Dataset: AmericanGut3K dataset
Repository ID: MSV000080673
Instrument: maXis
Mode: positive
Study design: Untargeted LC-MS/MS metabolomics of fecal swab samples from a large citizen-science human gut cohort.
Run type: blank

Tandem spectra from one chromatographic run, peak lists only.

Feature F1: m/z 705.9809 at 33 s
mz: 80.951 185.941 246.921 269.930 332.947 395.022 395.959 427.927 478.974 540.710 584.802 602.020 603.033 606.646 606.714 619.931 622.012 643.948 644.006 645.020 645.510 648.856 685.990 705.980
int: 78 55 51 45 68 62 55 47 42 43 47 189 72 42 68 47 79 129 1000 229 42 42 102 395

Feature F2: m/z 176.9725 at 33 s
mz: 91.051 116.976 119.046 119.996 122.056 128.953 153.957 155.977 158.008 160.979 161.039 176.975
int: 198 628 314 477 442 267 326 314 279 314 349 1000

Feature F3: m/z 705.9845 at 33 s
mz: 84.962 168.018 246.917 254.938 301.242 334.023 409.915 447.030 455.932 495.452 519.997 528.804 573.958 582.014 583.015 602.025 622.048 637.995 643.941 644.011 645.009 685.981 705.976
int: 63 60 44 40 68 60 58 47 51 49 49 44 42 137 42 179 88 47 91 1000 193 93 309

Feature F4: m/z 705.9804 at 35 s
mz: 87.093 172.908 183.947 200.026 245.940 290.931 309.956 370.455 405.902 456.989 469.158 476.981 479.765 483.121 512.653 517.998 518.051 520.722 561.932 582.031 602.022 604.780 614.106 638.011 644.010 645.021 646.023 705.979
int: 107 68 94 65 71 68 84 84 91 71 68 68 97 91 71 65 97 68 136 71 143 107 68 97 1000 286 81 730

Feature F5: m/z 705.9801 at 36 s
mz: 84.080 241.947 251.954 332.888 393.966 455.987 484.905 492.856 504.651 504.758 504.949 517.996 561.784 591.287 602.020 619.759 633.949 643.911 644.013 645.018 646.015 647.095 648.723 685.969 705.979
int: 53 45 42 50 40 87 52 42 40 64 50 64 42 52 154 40 40 87 1000 171 48 50 42 70 478

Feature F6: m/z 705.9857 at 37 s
mz: 183.948 274.922 349.961 375.951 384.930 432.862 455.976 457.132 457.979 494.875 539.950 558.022 572.813 573.694 575.310 582.024 602.019 603.011 607.575 622.033 624.535 626.879 643.932 644.013 645.000 654.017 680.002 705.979
int: 46 81 40 67 48 48 42 48 40 44 58 48 54 67 54 62 62 44 46 117 65 50 81 1000 85 42 42 593

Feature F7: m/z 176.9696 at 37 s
mz: 91.053 116.989 119.046 124.999 128.951 141.088 149.023 149.975 154.064 172.965
int: 263 168 800 284 1000 368 200 263 326 495

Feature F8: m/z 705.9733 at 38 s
mz: 84.077 86.098 274.931 311.005 311.945 329.962 331.983 340.971 393.966 413.991 422.793 455.993 502.788 513.944 534.923 541.000 602.025 608.090 622.022 643.954 644.010 644.997 685.986 686.981 703.968 704.134 704.455 705.980
int: 87 74 79 71 61 58 87 58 150 76 68 63 74 55 84 66 339 66 137 55 1000 111 153 105 58 76 55 742

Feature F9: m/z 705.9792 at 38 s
mz: 83.020 83.060 84.078 87.089 168.002 204.918 268.879 380.955 391.429 393.976 404.894 448.896 455.979 539.995 602.031 622.050 623.033 637.969 644.008 644.873 645.028 646.031 662.266 686.989 689.367 705.980
int: 70 52 120 47 48 47 47 57 48 67 67 45 47 42 178 65 58 58 1000 45 98 123 58 52 48 428

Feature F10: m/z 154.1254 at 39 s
mz: 79.052 81.065 82.072 107.084 109.101 110.081 129.985 130.036 135.024 146.093 154.124
int: 69 47 74 65 172 47 51 49 47 47 1000

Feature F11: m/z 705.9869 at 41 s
mz: 83.019 84.077 125.992 288.924 289.948 382.005 384.945 393.976 473.931 494.808 540.854 561.887 561.998 585.694 587.897 602.020 622.022 623.024 642.867 643.882 644.007 644.076 645.009 645.070 646.043 665.963 685.983 705.982
int: 63 45 59 57 49 63 71 59 59 51 69 69 69 47 59 296 134 49 79 61 1000 47 128 49 63 49 75 458

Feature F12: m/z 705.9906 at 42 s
mz: 82.944 84.077 87.092 217.075 457.991 535.942 550.480 600.000 602.023 622.031 632.381 644.012 645.011 646.016
int: 53 47 45 42 43 49 60 42 148 96 45 1000 152 47

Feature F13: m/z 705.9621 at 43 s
mz: 84.958 85.085 206.978 233.002 242.934 295.003 316.945 370.957 393.983 396.005 433.988 440.819 473.164 480.992 494.923 497.992 499.008 523.733 559.925 567.439 570.216 582.036 602.015 637.969 644.005 645.016 646.235 685.975
int: 60 55 69 51 55 64 64 64 67 75 44 49 60 67 51 49 78 47 44 53 47 44 264 89 1000 131 193 95

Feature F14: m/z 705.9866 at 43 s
mz: 82.948 132.989 232.926 311.954 326.944 333.946 384.966 403.482 424.931 454.215 455.983 465.052 474.756 486.953 582.487 602.017 603.051 622.031 624.909 644.015 645.023 646.004 688.984 695.399 704.002 705.985
int: 42 41 41 55 45 45 45 47 42 50 42 45 56 55 56 100 58 88 42 1000 137 70 41 41 48 297

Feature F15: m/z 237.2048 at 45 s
mz: 84.962 120.076 121.102 122.096 133.085 145.101 147.037 147.113 149.128 150.128 161.120 165.051 191.105 206.928 219.926 237.204
int: 186 119 130 124 130 141 169 361 147 316 158 119 141 147 102 1000

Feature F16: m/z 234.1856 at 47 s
mz: 97.026 109.100 110.973 133.102 135.117 146.012 146.092 150.128 159.115 161.104 173.077 193.005 212.023 212.995 218.104 222.940 227.960 232.126 232.170 234.187
int: 264 375 389 514 542 403 389 306 306 306 250 417 278 389 292 444 569 403 264 1000

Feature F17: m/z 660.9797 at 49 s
mz: 267.128 325.000 325.840 351.182 422.501 443.231 479.948 488.841 491.012 526.368 546.765 569.721 605.164 639.233 641.497 659.194
int: 851 341 702 511 638 468 426 447 489 745 383 426 468 553 1000 532

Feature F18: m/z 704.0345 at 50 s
mz: 140.067 147.998 164.954 208.204 244.929 245.068 291.939 307.958 309.000 309.946 351.965 382.761 489.935 570.701 582.006 585.067 591.980 602.033 639.888 644.010 645.014 646.031 657.968 658.013 663.690 665.086 667.500 685.953
int: 42 55 47 67 51 47 83 42 61 43 49 55 45 63 61 67 61 204 45 1000 164 144 77 71 59 45 69 63

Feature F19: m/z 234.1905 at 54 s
mz: 95.084 133.102 133.973 135.101 173.092 181.041 186.136 190.074 192.970 212.959 215.145 215.998 217.059 217.108 222.126 229.042
int: 775 625 450 550 875 1000 925 575 725 500 600 625 625 525 750 725

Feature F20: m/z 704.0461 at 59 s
mz: 84.079 194.972 207.959 351.960 353.955 393.975 435.816 436.926 455.964 455.992 498.857 523.376 602.018 634.721 642.928 644.008 645.016 646.017 655.087 663.107 685.047 685.978
int: 177 40 40 50 40 79 52 50 48 54 58 71 150 52 42 1000 231 69 42 42 54 129

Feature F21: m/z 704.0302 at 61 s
mz: 86.092 212.918 229.075 247.929 265.938 267.945 311.948 318.860 363.432 436.965 487.005 495.981 518.010 548.971 582.025 602.017 602.821 603.023 622.043 637.993 644.014 645.012 646.008 647.760 693.832
int: 52 50 40 52 45 49 49 40 43 56 40 42 85 56 52 205 59 63 42 59 1000 200 45 49 63

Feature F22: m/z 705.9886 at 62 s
mz: 83.061 84.070 84.083 86.093 204.978 208.962 247.912 268.927 288.923 294.967 350.267 391.984 455.225 457.971 470.012 475.978 507.456 517.831 538.010 582.012 602.031 622.027 644.012 645.022 665.628 685.980 701.830 705.990
int: 44 53 102 60 42 58 44 42 47 46 44 67 58 46 46 53 58 58 67 125 278 204 1000 162 44 63 49 631

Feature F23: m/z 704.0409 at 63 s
mz: 84.080 241.945 269.967 285.969 298.884 353.059 372.952 396.953 486.962 511.947 513.302 519.009 528.787 530.148 532.081 562.958 581.957 582.002 602.019 603.016 604.024 616.199 634.802 644.008 645.005 646.025 648.987 697.985
int: 97 65 70 73 116 78 68 57 51 54 86 81 95 95 103 65 59 51 254 89 65 65 73 1000 97 84 65 57

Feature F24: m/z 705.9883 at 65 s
mz: 80.947 135.056 209.955 304.005 353.017 389.885 393.977 602.012 618.855 622.027 644.011 645.000 645.033 666.849 705.991
int: 70 40 56 40 42 40 43 155 50 77 1000 79 49 46 344

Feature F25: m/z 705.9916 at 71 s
mz: 125.998 226.027 286.902 296.935 389.126 529.963 602.025 617.962 622.018 637.974 643.928 644.010 645.009 692.454
int: 59 45 41 50 56 41 170 42 45 51 65 1000 87 59

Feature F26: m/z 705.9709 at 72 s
mz: 80.952 84.080 84.914 87.090 127.991 182.924 191.954 204.976 309.955 321.967 329.961 370.023 393.981 394.930 455.984 496.874 516.432 518.004 523.151 562.034 590.009 602.020 602.899 622.040 643.539 644.012 645.015 685.979
int: 76 151 50 48 46 52 44 50 59 44 55 50 52 46 110 44 63 83 59 57 46 274 50 59 77 1000 129 116

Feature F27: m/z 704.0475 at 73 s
mz: 80.947 269.939 562.006 582.013 602.021 642.943 643.933 644.013 645.017 668.021 677.947 685.971 698.329
int: 91 44 71 68 284 50 98 1000 140 49 48 116 53

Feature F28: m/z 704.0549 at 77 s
mz: 84.958 288.932 497.797 582.050 602.025 622.023 644.008 645.007
int: 41 44 42 45 200 44 1000 195

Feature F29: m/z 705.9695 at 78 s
mz: 84.081 86.094 135.003 167.078 212.925 226.050 242.935 331.013 435.988 445.144 453.106 453.983 505.071 540.013 542.762 569.331 582.018 602.025 608.732 612.997 622.024 622.486 643.886 643.925 644.008 646.137 665.981 685.978
int: 46 50 53 46 94 46 42 44 52 55 46 42 61 79 48 61 52 186 63 61 90 59 59 110 1000 57 55 59

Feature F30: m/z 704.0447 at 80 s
mz: 86.095 136.944 164.961 166.011 205.994 212.911 230.924 234.001 270.999 311.944 315.952 319.880 347.050 366.982 393.952 473.788 512.735 530.144 536.799 555.971 582.014 602.023 604.019 644.008 645.008 646.042 655.981 659.980
int: 93 60 62 60 57 65 65 78 52 65 55 57 62 60 55 62 55 65 70 80 73 345 62 1000 60 70 73 60

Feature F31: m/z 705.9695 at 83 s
mz: 84.961 174.954 250.972 269.933 333.935 373.998 391.916 391.967 517.992 582.026 602.015 603.023 643.948 644.010 644.992 685.971
int: 64 62 45 40 51 52 46 43 61 51 114 59 85 1000 82 137

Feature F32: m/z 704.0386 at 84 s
mz: 80.952 582.010 602.014 622.027 644.013 644.108 645.014 646.010
int: 44 63 46 50 1000 44 168 40

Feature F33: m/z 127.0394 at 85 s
mz: 84.959 86.989 99.093 102.969 110.008 113.038 118.932 120.978 121.163 127.036
int: 1000 43 45 105 51 66 54 54 92 148

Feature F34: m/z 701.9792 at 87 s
mz: 80.947 83.023 165.975 203.019 207.952 210.913 246.917 289.997 311.951 312.931 313.201 375.003 392.366 397.232 416.927 435.977 460.991 497.978 546.846 572.625 572.828 586.676 601.965 602.022 635.863 644.011 645.016 685.967
int: 46 112 46 71 61 54 66 51 63 46 58 51 51 61 61 46 71 46 49 49 49 49 80 92 56 1000 161 122

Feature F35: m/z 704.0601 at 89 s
mz: 80.947 84.912 231.981 250.916 270.906 309.011 309.953 390.925 454.013 455.986 457.100 478.850 488.955 537.982 582.014 597.962 602.018 615.045 617.967 633.145 637.970 639.682 643.937 644.008 644.931 645.015 655.224 685.972
int: 49 43 45 70 47 45 47 51 64 56 56 60 66 58 113 62 158 49 49 53 49 53 92 1000 49 117 45 77

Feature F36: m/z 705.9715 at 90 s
mz: 88.098 291.930 582.030 602.022 622.027 644.007 645.021 682.950 705.981
int: 41 54 40 148 74 1000 145 50 228

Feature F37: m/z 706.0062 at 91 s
mz: 83.016 84.914 206.964 232.983 254.926 287.963 289.953 329.961 362.875 432.970 516.880 518.000 540.011 556.962 586.927 597.945 602.022 603.028 608.776 622.049 643.926 644.011 645.018
int: 65 84 40 43 55 46 74 49 46 43 43 64 62 44 47 47 161 108 40 46 121 1000 231

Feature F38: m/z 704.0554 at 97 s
mz: 80.948 84.080 127.992 134.998 175.981 189.942 224.955 264.930 311.936 339.216 422.813 425.049 431.850 437.446 448.921 456.834 537.999 553.239 562.006 600.817 602.018 602.587 622.021 624.067 643.634 644.010 645.011 685.975
int: 78 62 78 56 99 91 67 59 72 64 107 67 89 72 102 67 67 64 64 70 493 59 126 89 59 1000 273 113

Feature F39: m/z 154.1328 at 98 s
mz: 83.086 95.084 109.096 136.080
int: 500 1000 463 574

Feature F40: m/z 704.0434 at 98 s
mz: 84.079 231.072 257.957 287.950 311.951 393.968 435.982 440.951 455.998 458.963 477.995 509.323 518.012 540.858 540.990 575.950 582.008 583.009 602.018 637.957 638.944 643.928 644.014 645.030 645.226 657.979 685.981 702.411
int: 77 97 120 97 60 77 77 60 70 63 83 110 93 107 60 110 117 63 447 63 77 67 1000 270 93 123 200 103

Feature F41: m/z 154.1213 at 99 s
mz: 95.079 97.990 109.101 116.934 125.006 125.049 154.123
int: 71 63 110 76 76 69 1000

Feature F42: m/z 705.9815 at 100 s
mz: 191.964 249.100 283.908 311.000 312.319 372.407 373.957 445.954 462.993 472.963 475.994 487.958 493.359 538.026 552.913 563.763 584.020 602.027 602.091 622.029 643.845 643.894 644.016 645.008 664.736 681.216 685.969 705.979
int: 42 42 48 46 56 50 42 58 48 42 52 62 81 44 68 46 60 172 58 95 54 52 1000 345 46 54 73 452

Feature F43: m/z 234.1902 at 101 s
mz: 79.052 84.957 89.060 105.063 142.984 150.131 159.113 161.132 163.146 205.151 216.181 219.153 234.190
int: 351 221 338 493 377 480 325 468 286 208 325 351 1000

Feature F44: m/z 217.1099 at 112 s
mz: 77.044 79.053 97.991 111.042 128.984 131.977 136.933 150.018 166.944 199.098
int: 543 486 543 914 686 1000 771 886 943 771

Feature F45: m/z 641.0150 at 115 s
mz: 143.031 167.948 170.975 222.981 247.912 267.949 272.076 285.951 291.961 337.181 337.199 353.059 358.952 373.962 426.899 455.074 517.989 582.002 582.755 583.029 593.962 596.886 602.018 603.029 607.025 619.982 631.067 641.006
int: 426 416 317 238 248 297 317 337 208 208 267 287 208 257 257 178 188 168 218 218 218 178 505 267 238 248 208 1000

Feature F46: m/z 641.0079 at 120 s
mz: 184.962 268.974 353.947 367.871 378.836 381.984 391.037 427.055 455.984 469.189 476.002 488.002 491.170 520.725 534.889 543.018 561.995 569.931 585.865 593.191 602.030 619.756 619.958 641.017
int: 212 434 230 150 221 159 159 168 159 195 274 274 221 168 203 168 319 522 150 310 655 142 159 1000

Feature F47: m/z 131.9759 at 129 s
mz: 86.095 104.009 122.021
int: 1000 90 403

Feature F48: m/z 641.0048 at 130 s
mz: 80.946 211.058 229.069 289.940 290.918 300.991 332.223 345.038 347.083 372.356 401.010 402.118 403.033 413.965 449.919 461.298 462.120 465.951 479.797 489.046 498.002 512.967 522.768 580.072 594.459 602.016 620.741 641.002
int: 235 216 265 265 265 167 177 343 206 294 206 284 206 177 167 392 225 196 167 206 245 177 265 235 255 618 216 1000

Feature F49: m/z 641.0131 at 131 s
mz: 257.138 265.947 279.998 312.891 327.999 367.255 373.960 392.828 393.923 395.780 419.028 423.170 437.060 440.128 447.187 457.977 461.878 540.868 541.981 549.320 583.016 588.509 600.961 602.024 603.029 637.984 638.717 641.010
int: 234 383 255 340 351 181 266 213 181 202 202 192 202 351 223 309 255 287 234 192 415 213 277 1000 181 277 255 394

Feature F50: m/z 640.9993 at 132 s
mz: 250.923 252.893 313.944 400.920 418.799 444.889 455.019 455.988 457.095 483.105 502.852 504.841 532.032 534.769 540.007 540.962 562.024 582.013 590.180 593.817 602.019 602.050 603.024 604.017 619.959 622.108 639.466 641.008
int: 250 412 294 250 368 265 338 427 397 397 412 265 294 515 323 265 235 368 368 368 529 912 559 309 368 250 279 1000

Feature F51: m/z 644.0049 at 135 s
mz: 159.008 204.977 248.921 252.939 273.082 298.049 301.077 373.173 375.046 411.790 413.981 427.982 458.805 467.942 471.737 503.995 524.596 533.924 543.239 567.247 585.133 602.021 603.043 608.919 622.028 631.510 641.011 644.014
int: 37 29 38 35 31 26 47 25 33 24 33 27 21 33 26 30 37 23 32 35 27 58 24 38 29 31 100 1000
